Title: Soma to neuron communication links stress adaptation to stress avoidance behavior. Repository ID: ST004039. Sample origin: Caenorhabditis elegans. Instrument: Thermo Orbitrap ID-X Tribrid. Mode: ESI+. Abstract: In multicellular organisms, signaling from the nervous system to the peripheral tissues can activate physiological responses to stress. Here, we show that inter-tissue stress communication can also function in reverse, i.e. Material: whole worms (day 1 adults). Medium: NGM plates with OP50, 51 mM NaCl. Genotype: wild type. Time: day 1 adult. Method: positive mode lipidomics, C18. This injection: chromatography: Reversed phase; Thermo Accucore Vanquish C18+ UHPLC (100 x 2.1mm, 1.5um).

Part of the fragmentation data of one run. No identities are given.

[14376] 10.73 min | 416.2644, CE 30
74.096;47 74.925;43 88.112;100 168.022;51 345.686;54 347.797;46 350.947;56 389.169;45

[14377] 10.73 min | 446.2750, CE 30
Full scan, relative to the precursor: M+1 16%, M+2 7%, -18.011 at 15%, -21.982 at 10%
54.134;39 55.763;39 55.787;42 88.112;100 187.015;48

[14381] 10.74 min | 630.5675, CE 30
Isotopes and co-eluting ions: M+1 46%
71.901;41 173.081;100 248.136;32 322.770;37 569.263;35

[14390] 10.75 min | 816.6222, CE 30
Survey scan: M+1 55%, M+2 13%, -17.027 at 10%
86.096;4 146.982;6 184.073;100 633.484;14 757.472;2 758.568;8

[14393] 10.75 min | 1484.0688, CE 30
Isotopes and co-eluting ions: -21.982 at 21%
158.130;4 184.073;100 486.393;4 733.563;4 770.574;7 1035.408;4 1091.753;4

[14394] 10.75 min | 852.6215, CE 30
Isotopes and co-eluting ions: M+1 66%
91.903;14 157.119;14 184.074;100 188.000;17 336.651;15 625.520;83 751.673;18

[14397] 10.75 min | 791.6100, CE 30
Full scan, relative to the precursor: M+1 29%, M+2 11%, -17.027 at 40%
86.097;12 92.121;6 146.981;61 184.073;100 185.077;10 262.972;5 329.370;6 587.501;15 609.486;60 733.475;29

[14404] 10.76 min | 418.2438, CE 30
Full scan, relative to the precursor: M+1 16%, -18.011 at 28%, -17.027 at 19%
51.998;67 66.079;65 88.112;100 274.821;73

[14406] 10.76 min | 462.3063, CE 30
62.743;78 88.112;84 209.829;100

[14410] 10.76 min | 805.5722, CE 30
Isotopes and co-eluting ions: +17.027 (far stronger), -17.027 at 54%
146.982;16 184.073;100 231.971;9 575.881;9 589.520;20 604.275;8 605.839;11 622.482;11

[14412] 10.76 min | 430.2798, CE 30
63.170;54 88.112;100 100.098;51 114.310;60

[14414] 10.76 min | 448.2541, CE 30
68.043;31 88.112;100 98.048;35 128.035;36 322.651;30

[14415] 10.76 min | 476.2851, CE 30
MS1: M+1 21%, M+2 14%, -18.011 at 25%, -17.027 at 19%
70.180;84 148.998;100 160.436;96 231.156;86

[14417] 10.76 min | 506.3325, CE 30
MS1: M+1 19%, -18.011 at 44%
61.064;53 68.878;57 73.052;51 88.112;100 213.026;59

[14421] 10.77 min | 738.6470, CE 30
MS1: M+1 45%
86.096;2 184.073;100

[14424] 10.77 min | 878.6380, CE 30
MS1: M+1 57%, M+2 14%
184.073;100 440.441;3 626.820;3 655.957;4 820.595;10

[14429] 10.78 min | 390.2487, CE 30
51.078;10 69.070;10 129.000;13 149.023;100 278.149;13 312.074;10

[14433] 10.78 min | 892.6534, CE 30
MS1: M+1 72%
119.086;6 184.073;100 306.777;4 659.338;4 758.098;4

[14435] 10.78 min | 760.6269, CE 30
86.096;3 184.073;100 185.077;26 186.078;10

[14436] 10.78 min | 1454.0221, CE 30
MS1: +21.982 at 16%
389.087;30 561.484;43 562.491;49 573.489;92 574.493;55 599.502;100 600.506;79

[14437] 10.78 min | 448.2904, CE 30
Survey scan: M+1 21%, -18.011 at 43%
88.112;100 95.928;37 109.947;45 120.887;34 123.079;45

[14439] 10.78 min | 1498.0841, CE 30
184.073;100 185.076;2 758.569;8 759.577;2

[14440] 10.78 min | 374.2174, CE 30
74.096;81 88.112;100 97.065;76 131.100;71

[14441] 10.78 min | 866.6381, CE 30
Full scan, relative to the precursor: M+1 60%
184.073;100 317.747;9 541.015;9 611.501;23 659.503;9 674.836;9 801.011;9

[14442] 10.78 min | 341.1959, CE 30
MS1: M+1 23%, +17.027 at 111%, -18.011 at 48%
121.047;100 135.078;77 174.955;86 318.232;90

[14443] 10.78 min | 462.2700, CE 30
88.112;100 97.986;89 102.128;70 111.860;74 116.967;76 212.863;78 225.098;90

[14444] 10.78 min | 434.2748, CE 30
124.671;100 357.333;78 401.585;83

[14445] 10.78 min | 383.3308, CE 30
62.971;19 67.999;25 261.035;19 360.288;21 383.333;100

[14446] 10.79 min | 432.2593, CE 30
54.128;42 88.112;100 118.864;49 135.525;50 138.626;47 154.538;42

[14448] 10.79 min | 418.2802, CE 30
52.383;89 63.406;83 71.455;87 97.065;79 102.266;90 130.610;100 193.626;94 241.912;88

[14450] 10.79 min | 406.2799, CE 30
62.245;95 135.483;85 178.146;82 199.463;100

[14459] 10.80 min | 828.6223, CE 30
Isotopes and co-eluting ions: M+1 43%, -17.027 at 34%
171.190;5 184.073;100 185.995;4 334.014;5 656.485;6 770.566;6

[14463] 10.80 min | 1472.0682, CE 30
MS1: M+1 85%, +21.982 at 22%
184.073;100 188.066;5 301.447;4 302.510;5 759.573;5

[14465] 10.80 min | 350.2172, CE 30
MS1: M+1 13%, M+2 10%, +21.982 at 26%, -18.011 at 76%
113.716;77 145.696;100 302.308;82

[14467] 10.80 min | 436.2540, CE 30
112.101;34 112.952;39 149.023;100 289.973;41

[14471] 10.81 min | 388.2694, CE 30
69.573;56 85.177;63 88.112;100 99.408;56 165.297;57 340.429;61

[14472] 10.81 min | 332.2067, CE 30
62.810;89 63.880;99 93.974;100

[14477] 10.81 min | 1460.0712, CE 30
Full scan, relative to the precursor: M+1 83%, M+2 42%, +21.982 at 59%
151.527;6 170.386;6 184.073;100 758.575;9

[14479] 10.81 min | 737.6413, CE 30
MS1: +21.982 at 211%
97.107;3 184.073;100 235.998;3 240.775;3 244.926;3 372.121;3 536.530;3

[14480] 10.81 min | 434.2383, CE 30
88.512;84 98.762;85 147.494;72 214.093;100 216.202;94 244.261;87

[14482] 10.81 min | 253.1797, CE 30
65.114;94 110.407;90 147.745;100 160.686;94 191.902;93 221.912;97

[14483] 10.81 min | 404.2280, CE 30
65.309;77 88.112;100 108.822;85 116.697;89 135.264;90 346.996;77

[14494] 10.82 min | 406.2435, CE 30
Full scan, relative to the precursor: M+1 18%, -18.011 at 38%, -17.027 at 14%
56.565;95 95.262;99 100.622;96 101.776;76 112.570;92 290.064;100

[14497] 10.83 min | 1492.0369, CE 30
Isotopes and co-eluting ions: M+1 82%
184.073;100 185.076;16 201.100;8 327.290;49 328.295;9 599.505;81 600.507;76 611.507;67 612.503;67 841.809;10 883.536;11

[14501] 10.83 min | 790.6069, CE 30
117.144;19 153.023;18 184.074;100 341.177;22 626.256;17

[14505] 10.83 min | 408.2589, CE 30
61.250;64 62.839;67 64.673;69 69.343;62 70.167;63 84.410;67 92.554;62 98.751;63 131.398;66 195.122;100 279.473;65

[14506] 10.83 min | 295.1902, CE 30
59.977;84 60.555;100 60.973;75

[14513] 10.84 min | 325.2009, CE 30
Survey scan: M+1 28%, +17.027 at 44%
50.033;87 95.085;83 121.101;100 198.772;83

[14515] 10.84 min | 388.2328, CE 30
61.637;42 88.112;100 217.800;46

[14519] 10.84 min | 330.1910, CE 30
57.054;88 59.999;100 216.249;94 283.842;94

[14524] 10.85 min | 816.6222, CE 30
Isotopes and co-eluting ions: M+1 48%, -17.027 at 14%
86.096;2 184.073;100 633.487;2 758.568;5

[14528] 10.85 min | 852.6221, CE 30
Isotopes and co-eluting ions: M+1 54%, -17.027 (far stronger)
170.058;33 184.073;21 238.064;10 467.521;11 490.544;10 625.521;100

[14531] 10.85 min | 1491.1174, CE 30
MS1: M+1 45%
184.073;100 185.077;7 327.291;5 346.934;4 599.504;14 611.502;16 758.578;6 1107.903;4

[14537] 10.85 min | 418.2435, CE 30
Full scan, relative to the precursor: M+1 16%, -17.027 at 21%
62.452;67 88.112;100 88.570;66 92.987;74 111.358;66 118.195;65 127.460;67 168.144;74

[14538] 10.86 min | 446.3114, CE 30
62.096;44 66.677;47 67.536;45 69.025;65 88.112;100 121.750;46 427.807;49

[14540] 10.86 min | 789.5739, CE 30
159.133;20 184.073;100 342.983;18 355.951;19 603.535;25 712.697;18

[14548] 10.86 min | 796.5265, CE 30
86.096;3 184.073;100

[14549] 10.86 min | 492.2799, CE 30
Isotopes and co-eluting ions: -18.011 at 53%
67.818;81 122.860;97 127.121;87 299.572;100

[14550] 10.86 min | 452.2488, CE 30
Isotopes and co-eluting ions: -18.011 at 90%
58.916;97 106.084;100 157.807;82 161.183;98 214.127;86

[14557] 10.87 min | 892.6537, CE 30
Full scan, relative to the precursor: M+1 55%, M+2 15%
93.886;3 184.073;100 227.271;3 834.605;7
